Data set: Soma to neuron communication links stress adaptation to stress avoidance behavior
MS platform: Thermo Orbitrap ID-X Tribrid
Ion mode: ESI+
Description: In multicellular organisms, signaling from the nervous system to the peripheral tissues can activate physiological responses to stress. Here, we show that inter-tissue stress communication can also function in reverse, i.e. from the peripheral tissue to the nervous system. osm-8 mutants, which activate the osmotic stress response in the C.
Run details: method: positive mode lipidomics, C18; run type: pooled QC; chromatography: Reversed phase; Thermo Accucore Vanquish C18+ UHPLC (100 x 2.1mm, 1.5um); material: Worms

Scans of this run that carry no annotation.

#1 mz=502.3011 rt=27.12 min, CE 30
strong (>30%): 61.708 88.112

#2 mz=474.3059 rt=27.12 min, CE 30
strong (>30%): 59.060 88.112 158.122 177.179 179.815 190.779

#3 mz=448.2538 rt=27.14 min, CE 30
strong (>30%): 88.112
medium (5-30%): 97.064 99.044 122.862

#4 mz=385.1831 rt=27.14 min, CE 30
strong (>30%): 55.981 88.112 97.065 123.042 175.042 272.281

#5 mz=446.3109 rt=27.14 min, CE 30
strong (>30%): 88.112
medium (5-30%): 52.454 102.128

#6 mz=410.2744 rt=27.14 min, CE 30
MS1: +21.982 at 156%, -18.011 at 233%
strong (>30%): 71.274 124.482 139.726 179.018 224.477 392.330

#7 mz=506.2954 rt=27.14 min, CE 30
strong (>30%): 88.112 97.065 99.044 123.080 154.175

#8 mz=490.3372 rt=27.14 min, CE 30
strong (>30%): 59.060 88.112
medium (5-30%): 123.080 315.814

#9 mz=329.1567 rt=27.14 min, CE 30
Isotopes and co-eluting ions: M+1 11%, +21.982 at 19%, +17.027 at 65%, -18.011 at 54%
strong (>30%): 50.847 293.194

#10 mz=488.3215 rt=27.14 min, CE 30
strong (>30%): 59.060 88.112 97.065 336.773 413.179

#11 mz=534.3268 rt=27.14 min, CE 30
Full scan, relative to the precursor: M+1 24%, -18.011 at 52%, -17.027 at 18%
strong (>30%): 59.060 74.938 123.080 515.809

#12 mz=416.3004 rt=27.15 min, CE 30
strong (>30%): 52.390 69.852 88.112 96.558 143.833

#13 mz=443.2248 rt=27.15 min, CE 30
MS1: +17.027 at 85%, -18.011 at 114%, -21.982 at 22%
strong (>30%): 67.884 76.891 160.065 279.793 285.826 379.798

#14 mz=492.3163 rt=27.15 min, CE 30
strong (>30%): 59.060 71.060 74.097 88.112 99.044 377.425

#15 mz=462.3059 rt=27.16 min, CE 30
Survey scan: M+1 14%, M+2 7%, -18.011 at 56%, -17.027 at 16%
strong (>30%): 88.112 102.128 103.040 115.075 205.937 234.057 305.920

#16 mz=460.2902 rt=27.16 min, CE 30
strong (>30%): 59.060 88.112 113.060 119.085 195.868 436.731

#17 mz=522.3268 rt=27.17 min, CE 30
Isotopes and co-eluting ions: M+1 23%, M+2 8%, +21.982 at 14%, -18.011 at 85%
strong (>30%): 59.060 63.896 88.112 405.765 447.341 467.230

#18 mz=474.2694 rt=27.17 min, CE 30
strong (>30%): 59.060 88.112 121.912 203.169 424.155

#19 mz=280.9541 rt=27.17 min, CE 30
strong (>30%): 104.992
medium (5-30%): 50.430 61.822 84.433 112.393 204.548 240.471 256.265

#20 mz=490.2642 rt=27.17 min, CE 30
strong (>30%): 59.060 62.878 65.901 67.423 88.112 123.229 223.589

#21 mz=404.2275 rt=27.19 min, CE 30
strong (>30%): 79.919 88.112 99.043 102.005 201.829

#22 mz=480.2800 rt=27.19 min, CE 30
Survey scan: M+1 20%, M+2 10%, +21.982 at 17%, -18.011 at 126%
strong (>30%): 88.112 129.102 415.695 455.731

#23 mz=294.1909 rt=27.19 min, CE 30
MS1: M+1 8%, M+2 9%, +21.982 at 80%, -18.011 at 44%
strong (>30%): 58.439 77.755 100.421 112.993 171.851

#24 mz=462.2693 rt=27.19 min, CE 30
strong (>30%): 88.112 97.064 102.128 113.059 115.894 362.425 448.882

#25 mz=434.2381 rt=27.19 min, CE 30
strong (>30%): 74.096 88.112 97.064 140.052 203.771

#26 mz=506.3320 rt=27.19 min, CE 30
strong (>30%): 59.060 88.112 99.044 101.060 155.106 171.844

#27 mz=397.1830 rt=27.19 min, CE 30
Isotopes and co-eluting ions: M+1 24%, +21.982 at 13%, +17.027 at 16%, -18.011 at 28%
strong (>30%): 55.833 75.042 91.241 137.377 311.393 319.818 347.534

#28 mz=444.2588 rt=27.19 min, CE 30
strong (>30%): 56.564 62.654 88.112 99.513 113.742 191.224 386.945

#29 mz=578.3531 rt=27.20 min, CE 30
strong (>30%): 77.793 174.373 349.707 408.821

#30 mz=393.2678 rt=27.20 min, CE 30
strong (>30%): 59.060 99.044 253.733 328.749

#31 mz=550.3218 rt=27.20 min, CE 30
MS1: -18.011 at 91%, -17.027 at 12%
strong (>30%): 58.931 88.935 292.208 384.439

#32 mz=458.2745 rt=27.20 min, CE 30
strong (>30%): 59.060 88.112 102.127 157.085

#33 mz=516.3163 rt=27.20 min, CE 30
strong (>30%): 54.903 78.072 88.112 119.903 123.080 128.848 203.061 209.201 301.158

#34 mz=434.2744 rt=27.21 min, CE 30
strong (>30%): 74.097 88.112 97.065 113.060 271.978

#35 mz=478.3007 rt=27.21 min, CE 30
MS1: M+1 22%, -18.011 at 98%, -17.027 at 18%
strong (>30%): 59.061 89.126 97.064 101.059

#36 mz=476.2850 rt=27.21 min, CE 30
strong (>30%): 88.112 97.064 102.127 113.060

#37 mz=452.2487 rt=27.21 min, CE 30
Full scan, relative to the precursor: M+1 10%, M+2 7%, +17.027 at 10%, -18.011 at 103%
strong (>30%): 112.965 242.271 272.034 401.098

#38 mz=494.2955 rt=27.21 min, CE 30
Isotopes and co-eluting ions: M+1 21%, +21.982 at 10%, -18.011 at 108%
strong (>30%): 59.060 97.065 384.175 387.113 491.285

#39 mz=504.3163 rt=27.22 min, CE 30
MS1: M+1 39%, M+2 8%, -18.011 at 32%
strong (>30%): 88.112 108.083 123.081 169.087 208.805

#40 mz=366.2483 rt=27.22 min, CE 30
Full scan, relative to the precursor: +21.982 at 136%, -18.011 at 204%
strong (>30%): 67.886 79.905 122.259 181.292 185.749 276.436
